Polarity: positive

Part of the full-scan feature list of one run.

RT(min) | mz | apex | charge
16.57 | 599.521 | 1.3e1 | -
16.58 | 568.595 | 4.4e1 | -
16.58 | 632.622 | 3.9e1 | -
16.58 | 588.561 | 3.0e1 | -
16.58 | 545.497 | 1.5e1 | -
16.58 | 145.963 | 1.5e1 | -
16.58 | 696.659 | 1.4e1 | -
16.58 | 423.357 | 6.1e0 | -
16.59 | 548.528 | 3.0e1 | -
16.59 | 691.684 | 1.9e1 | -
16.59 | 100.514 | 1.6e1 | -
16.59 | 526.443 | 1.3e1 | -
16.59 | 140.999 | 1.0e1 | -
16.60 | 604.577 | 4.3e1 | -
16.60 | 660.635 | 3.6e1 | -
16.60 | 595.596 | 3.5e1 | -
16.60 | 526.539 | 3.0e1 | -
16.60 | 525.528 | 1.8e1 | -
16.60 | 136.027 | 1.7e1 | -
16.60 | 509.502 | 1.2e1 | -
16.61 | 663.677 | 1.7e1 | -
16.61 | 518.487 | 1.4e1 | -
16.61 | 480.462 | 1.0e1 | -
16.61 | 100.014 | 4.1e0 | -
16.62 | 552.559 | 4.2e1 | -
16.62 | 601.550 | 2.1e1 | -
16.62 | 680.668 | 2.0e1 | -
16.62 | 141.993 | 1.1e1 | -
16.62 | 124.096 | 8.2e0 | -
16.62 | 608.620 | 4.3e1 | -
16.62 | 602.563 | 3.4e1 | -
16.62 | 546.496 | 2.0e1 | -
16.62 | 574.535 | 2.0e1 | -
16.62 | 494.481 | 1.3e1 | -
16.63 | 512.525 | 2.4e1 | -
16.63 | 539.555 | 1.8e1 | -
16.64 | 660.653 | 2.7e1 | -
16.64 | 522.514 | 2.2e1 | -
16.65 | 538.538 | 3.6e1 | -
16.65 | 536.521 | 2.9e1 | -
